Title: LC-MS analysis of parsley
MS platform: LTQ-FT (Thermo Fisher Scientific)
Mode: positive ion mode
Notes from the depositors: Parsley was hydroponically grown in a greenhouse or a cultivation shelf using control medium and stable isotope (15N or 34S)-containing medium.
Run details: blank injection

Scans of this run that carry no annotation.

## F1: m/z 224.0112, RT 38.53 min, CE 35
182.8659 100; 207.1558 16; 153.1082 13; 208.0456 10; 152.0820 9
205.0424 9; 206.2218 9; 200.9194 8

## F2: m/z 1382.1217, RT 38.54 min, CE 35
1355.0626 100; 1345.0918 57

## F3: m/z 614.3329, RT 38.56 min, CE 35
596.0100 100; 590.6143 45; 559.0921 42; 567.9066 38; 583.3583 35
394.2504 33; 606.0083 32; 349.3622 27; 577.9608 23; 571.1703 22
199.1395 20; 556.2267 17; 233.0489 15; 211.9570 15; 464.5079 14
595.0884 13; 560.1304 12; 466.3307 11; 317.1920 10; 497.3367 10
577.0416 10; 535.2708 9; 404.7630 9; 381.0634 8; 569.6378 8
408.9478 8; 449.8188 8; 562.5491 7

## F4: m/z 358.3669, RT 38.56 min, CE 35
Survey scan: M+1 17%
340.3789 100; 106.0883 4; 314.3490 3

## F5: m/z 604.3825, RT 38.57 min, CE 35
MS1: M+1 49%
474.9736 100; 207.1095 67; 263.1277 44; 592.1451 20; 531.2303 18
587.1247 16; 569.8912 14; 589.8956 9; 530.4869 8; 594.9012 7
542.4869 6; 595.7050 4; 566.8493 4; 580.1082 4; 560.8452 4
473.0957 3

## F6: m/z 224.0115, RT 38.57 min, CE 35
183.0156 100; 152.9908 20; 207.1538 17; 200.8527 16; 152.0225 12
206.1177 10; 146.9884 9; 208.1058 6; 209.0826 6; 180.1661 5
164.8498 4; 176.9158 4; 196.1622 4; 136.9399 4; 205.1136 4
187.0296 3

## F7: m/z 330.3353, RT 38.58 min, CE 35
102.0402 100; 289.2495 90; 105.9533 70; 254.2392 38; 260.2141 31
241.2818 31; 305.1222 21; 233.7654 19; 251.0356 18; 273.9026 17
315.0687 17; 267.1274 16; 271.8780 16; 126.9715 14; 184.1079 11
290.1773 10; 238.8815 10; 276.8456 10; 306.3097 8; 217.8648 8
231.0440 8; 256.0287 8; 320.0367 7; 246.8729 6; 188.1440 6
295.2924 5; 261.0198 5; 269.2638 5

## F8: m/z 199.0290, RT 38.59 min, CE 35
157.9216 100; 96.9676 28; 83.0873 22; 107.1149 14; 69.0510 13
110.9662 13; 121.1288 13; 81.0883 11; 93.0849 11; 95.0663 10
128.1438 9; 113.9832 9; 181.0619 9; 99.9916 8; 124.9625 7
79.0636 6; 180.2296 5; 71.9848 5; 135.0601 5; 86.0751 5
163.1907 4; 156.1849 4; 109.0525 4; 66.9946 4; 70.9616 3
84.0704 3

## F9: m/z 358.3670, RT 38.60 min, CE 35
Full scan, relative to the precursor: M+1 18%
341.3940 100; 314.3574 56; 339.4170 53; 295.3336 33; 106.1013 30
315.3420 21; 316.8374 16; 101.9136 13; 322.2871 13; 335.0518 11
312.2528 9; 282.3210 9; 221.1068 6; 343.1776 6; 313.2248 5
274.7549 4; 246.2904 4; 165.0770 3

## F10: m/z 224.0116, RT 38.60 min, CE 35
182.9486 100; 153.0188 15; 207.2296 12; 206.2486 10; 208.2246 8
200.8415 7; 196.1752 6; 205.0005 6; 165.1240 4; 152.0813 3
139.0669 3; 195.1473 3

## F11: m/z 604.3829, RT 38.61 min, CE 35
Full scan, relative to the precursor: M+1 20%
475.0292 100; 207.1441 49; 263.1658 47; 531.1044 26; 587.3024 14
233.0561 11; 406.3690 8; 595.3260 7; 519.0888 5; 526.4740 5
589.1855 4; 585.4954 4; 568.7097 4

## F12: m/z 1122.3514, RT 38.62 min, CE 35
990.2006 100; 878.1024 36; 890.1124 29; 778.1301 17; 990.9758 11
678.2815 8; 779.1017 8; 891.1726 8; 858.3795 7; 667.0963 7
879.1393 7; 766.0432 6; 666.2123 6; 790.1315 5; 767.3188 4
758.1693 4; 991.5808 4; 969.8975 4; 434.4453 3; 674.0345 3
1103.9156 3; 452.1247 3

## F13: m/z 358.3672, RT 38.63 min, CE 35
295.2818 100; 106.1039 88; 317.0583 82; 102.0207 43; 334.9567 24
229.1679 23; 330.6806 23; 270.2291 18; 318.0768 18; 338.2312 18
211.1083 16; 306.2411 16; 322.3839 16; 236.2753 14; 342.7691 13
228.0742 13; 217.0764 12; 288.0416 11; 293.3370 10; 326.7962 10
316.3577 10; 283.2859 9; 146.9664 8; 274.0361 7; 301.1456 6
347.2898 6; 177.0370 5; 106.9831 5

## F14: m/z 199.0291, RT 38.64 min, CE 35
157.9492 100; 83.0186 20; 96.9842 18; 121.0148 16; 81.0056 13
106.9986 13; 111.0847 12; 94.9330 10; 68.9877 9; 93.0569 9
99.9493 8; 181.0464 8; 114.0838 7; 86.0308 5; 128.1372 5
66.9916 5; 72.0552 4; 180.1255 4; 78.9614 4; 125.0747 4
163.1354 4; 139.1063 3; 70.9670 3; 109.1118 3

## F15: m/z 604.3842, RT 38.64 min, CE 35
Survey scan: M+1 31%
475.1111 100; 206.9962 54; 263.2007 46; 586.6521 23; 585.6708 20
531.2289 11; 529.8802 10; 562.7630 9; 576.5025 9; 474.4852 8
587.3725 5; 571.4457 5; 445.4082 5; 589.5991 5

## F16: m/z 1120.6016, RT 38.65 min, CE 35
990.0690 100; 1050.2213 30

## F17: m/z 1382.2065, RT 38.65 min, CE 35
1344.6824 100

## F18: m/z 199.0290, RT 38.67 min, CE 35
157.9846 100; 82.9690 21; 96.9557 20; 111.0349 14; 81.0572 13
107.0721 13; 120.9799 12; 94.9921 11; 93.0498 11; 181.1008 9
68.9370 8; 114.0259 8; 99.9957 8; 128.0453 6; 72.0668 6
79.0159 5; 86.0621 5; 180.1733 5; 125.0969 5; 67.0346 4
163.1787 4; 96.0834 3; 139.1308 3; 142.1074 3; 135.0289 3

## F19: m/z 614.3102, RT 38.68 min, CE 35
597.0716 100; 587.7972 100; 595.7018 69; 604.2903 32; 568.0197 30
605.3176 29; 567.3421 27; 574.5259 26; 569.8344 26; 575.7260 25
488.8631 20; 283.0569 20; 572.7538 16; 442.0634 14; 578.0367 14
343.9503 12; 226.2731 10; 371.1716 10; 221.2342 9; 593.8721 9
296.9807 4

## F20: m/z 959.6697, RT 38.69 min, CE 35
836.1586 100; 935.9172 75; 913.0482 54; 550.6489 50; 941.7739 33

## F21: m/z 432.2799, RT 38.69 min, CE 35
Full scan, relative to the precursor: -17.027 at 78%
415.2376 100; 413.4377 6; 418.1221 3

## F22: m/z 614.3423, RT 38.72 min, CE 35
596.2101 100; 576.3823 61; 572.8362 59; 598.9566 44; 524.0616 44
536.5923 40; 578.2813 36; 265.0285 35; 316.7325 34; 540.8797 32
509.1310 30; 585.9898 30; 501.2026 30; 512.5891 26; 517.4760 25
542.8502 24; 569.1381 23; 280.1235 22; 337.4200 22; 593.2083 18
278.3240 18; 535.4109 16; 478.0014 12; 463.5013 12; 515.3067 9
597.3500 9; 526.7990 5; 590.8796 5

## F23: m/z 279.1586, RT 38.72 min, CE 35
204.8589 100; 148.9354 22; 166.9602 16; 261.0936 11; 237.9520 7
237.3009 6

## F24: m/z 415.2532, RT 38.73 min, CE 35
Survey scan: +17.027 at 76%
133.0258 100; 397.3978 95; 177.0580 87; 327.2333 52; 265.0840 49
396.3787 46; 371.2306 43; 221.1794 40; 309.2632 26; 406.1425 17
379.3972 15; 130.8618 14; 301.9181 13; 374.0705 12; 175.0929 12
335.0079 12; 205.0543 11; 283.3329 11; 353.0757 11; 233.1757 8
369.4463 8; 207.1901 7; 187.1747 7; 282.0693 6; 299.3126 6
285.0089 6; 387.1172 6; 214.9687 5

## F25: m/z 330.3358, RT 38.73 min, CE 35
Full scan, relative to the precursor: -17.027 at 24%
312.3817 100; 106.0730 7; 102.0084 4; 288.7377 4

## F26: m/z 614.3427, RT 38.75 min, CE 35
595.5442 100; 597.2790 52; 567.8254 51; 596.1707 40; 584.4363 27
602.7339 27; 357.2865 24; 576.1590 19; 455.1102 16; 329.2859 16
572.8135 14; 569.3199 14; 331.3094 12; 521.1547 12; 282.2988 12
571.9361 11; 578.9187 11; 605.5700 11; 593.8347 9; 423.3147 8
544.5506 7; 429.8563 6; 550.7838 6; 500.3203 6; 308.1771 5
236.2215 5; 531.9039 5; 311.3881 4

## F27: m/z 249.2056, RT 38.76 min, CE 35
173.0059 100; 114.9177 28; 231.0754 24; 117.0293 14; 174.8460 10
208.0172 8; 221.0188 7; 203.0222 6; 101.0005 6; 188.9959 4
191.0350 4; 207.2097 3; 97.0219 3

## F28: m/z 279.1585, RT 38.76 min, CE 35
204.8989 100; 149.0067 33; 167.0728 13; 261.1882 10; 237.9330 8
237.2490 4

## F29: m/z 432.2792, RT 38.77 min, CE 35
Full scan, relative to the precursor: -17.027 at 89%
415.3307 100; 414.6855 29; 420.7346 5; 413.3547 4

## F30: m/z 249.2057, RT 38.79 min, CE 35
172.9558 100; 114.8872 36; 231.0135 20; 175.1505 8; 117.0031 7
203.0632 7; 101.0354 5; 192.9376 4; 208.0582 4; 221.0867 4
213.2603 3

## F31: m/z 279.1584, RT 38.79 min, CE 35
204.8039 100; 149.0585 26; 167.0486 13; 261.2148 9; 238.0327 6
237.2479 5

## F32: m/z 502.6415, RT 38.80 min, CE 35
485.2309 100; 455.8950 55; 460.0591 29; 484.2780 26; 495.3879 18
500.0981 18; 480.1655 15; 474.4366 14; 431.3665 12; 359.1019 10
470.7046 8; 272.1969 7; 473.2241 6; 372.4556 6; 457.0118 5
232.9213 4; 345.8880 4; 320.9171 4; 381.1856 4

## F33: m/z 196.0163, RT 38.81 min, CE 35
138.0653 100; 154.9094 70; 139.0468 12; 178.1730 11; 151.9467 8
151.1192 7; 184.1553 5; 110.0060 5

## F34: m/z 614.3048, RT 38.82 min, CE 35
596.3109 100; 571.3176 33; 597.2427 29; 509.3673 20; 286.9835 18
568.7325 16; 578.2774 15; 585.6250 15; 578.9756 14; 552.4260 13
541.9020 12; 358.9498 11; 213.2021 10; 508.1523 10; 559.2900 9
446.9827 9; 415.1982 9; 567.9409 8; 569.3975 7; 397.2283 6
308.3797 6; 504.9341 5; 558.2631 4; 271.0421 4; 235.0845 4
365.2994 4

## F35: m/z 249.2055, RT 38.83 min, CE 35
172.9850 100; 114.8990 28; 231.1616 14; 117.0061 11; 220.9824 8
175.0554 8; 101.0188 8; 208.0232 4; 202.9964 3; 193.1362 3

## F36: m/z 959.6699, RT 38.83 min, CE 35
934.7985 100; 944.5817 91; 830.9906 87; 899.9634 72; 779.4880 70
833.2549 47; 903.2417 37; 801.0385 27; 894.8956 27; 913.9289 22
943.8510 8

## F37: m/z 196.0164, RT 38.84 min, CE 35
138.0997 100; 154.9566 87; 139.0100 13; 178.1448 10; 152.0175 7
133.0416 6; 124.0304 3

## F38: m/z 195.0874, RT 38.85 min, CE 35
137.9814 100; 177.1044 10; 154.0324 7; 150.9539 6; 89.0027 5
132.9102 4; 167.0090 3

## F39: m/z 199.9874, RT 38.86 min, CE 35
158.9396 100

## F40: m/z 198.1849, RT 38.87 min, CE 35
97.0475 100; 157.0561 98; 83.0709 92; 107.0469 75; 95.0194 66
121.0913 53; 81.0457 52; 93.0916 46; 111.1193 37; 68.9251 37
180.1192 34; 86.0476 23; 78.9808 23; 71.0470 21; 100.0554 21
105.0289 19; 67.0749 18; 138.1391 18; 135.0747 17; 109.0688 15
72.0073 15; 105.9620 15; 163.1568 14; 84.8902 13; 125.0482 9
120.1256 7; 95.9029 7; 119.0315 6

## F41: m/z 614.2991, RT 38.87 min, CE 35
596.5068 100; 568.0169 78; 595.6076 53; 460.0945 50; 572.2413 32
355.9657 28; 490.8904 26; 467.3752 25; 570.5846 19; 461.3874 18
288.2631 17; 585.8467 17; 502.0684 15; 573.0754 15; 598.0782 14
463.1453 13; 524.0330 13; 577.3346 12; 587.8151 12; 603.8710 10
543.7620 10; 364.3687 9; 228.8982 8; 526.9758 8; 502.8208 7
583.3239 7; 599.7105 6; 266.9196 6

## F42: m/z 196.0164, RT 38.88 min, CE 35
138.0209 100; 154.8951 59; 139.0618 12; 178.1455 10; 152.0264 6
110.0765 6; 177.0854 5; 149.8150 4

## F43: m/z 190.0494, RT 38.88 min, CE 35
148.9375 100; 172.0237 26; 166.8776 7; 162.1760 5

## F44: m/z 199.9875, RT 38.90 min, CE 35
158.8794 100

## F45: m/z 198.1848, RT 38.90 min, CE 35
83.0575 100; 97.0811 86; 107.0807 52; 95.0547 51; 121.1146 48
80.9967 42; 68.9902 40; 111.0607 38; 93.0663 31; 114.0909 30
128.1116 29; 180.0645 28; 100.0904 27; 78.9861 27; 105.0751 25
105.9917 18; 86.0497 17; 66.9865 17; 139.1804 16; 135.1287 13
163.1301 12; 96.1193 11; 142.1619 11; 119.0265 8; 125.0884 8
120.0072 7; 181.0983 7; 140.0654 5

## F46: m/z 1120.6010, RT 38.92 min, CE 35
878.4872 100; 990.2496 70; 988.2953 63; 1098.1489 53; 1102.4646 38
766.8922 36; 1057.9740 23

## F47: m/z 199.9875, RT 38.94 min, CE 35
158.9198 100

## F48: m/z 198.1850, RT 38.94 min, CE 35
97.0207 100; 82.9745 95; 156.9974 87; 107.0235 64; 93.0173 60
81.0108 56; 69.0257 54; 121.1472 52; 128.0017 46; 95.0320 44
180.0468 43; 111.0982 38; 114.0827 38; 79.0258 28; 100.0300 27
125.0355 22; 72.0540 21; 86.0359 18; 156.0540 18; 105.0198 17
105.9458 17; 66.9543 17; 181.0818 16; 135.0764 14; 124.1461 14
139.1629 13; 120.0479 11; 170.0191 10

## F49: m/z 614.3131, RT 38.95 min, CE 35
596.1772 100; 597.1411 47; 335.6632 46; 576.0873 41; 561.1490 37
404.9777 19; 503.3162 18; 466.2529 18; 604.9058 17; 578.3486 17
571.8987 16; 574.8945 15; 517.9374 14; 389.9914 14; 593.6155 14
482.1633 14; 599.6114 14; 556.1490 12; 464.1997 12; 305.7959 11
536.1972 10; 542.1282 10; 541.0791 10; 555.2712 10; 511.9131 9
497.5888 8; 487.0998 8; 608.4344 8

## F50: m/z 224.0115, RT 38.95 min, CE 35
182.9883 100; 153.0425 23; 205.1123 15; 207.0935 14; 151.9678 11
200.9080 10; 208.1191 6; 210.7966 5; 167.0972 4; 208.9261 3

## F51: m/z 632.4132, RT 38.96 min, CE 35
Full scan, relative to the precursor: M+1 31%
614.6093 100; 595.7728 98; 207.2589 87; 586.8957 61; 582.1317 47
528.2016 43; 529.9645 43; 589.3268 36; 517.4326 35; 557.9047 35
593.8799 35; 505.1343 34; 590.7966 30; 585.9777 29; 263.1393 25
604.2465 24; 556.6813 22; 497.2641 18; 568.5301 17; 531.9510 14
574.7324 12; 301.3724 10; 600.6964 8; 570.8557 8; 447.0453 5
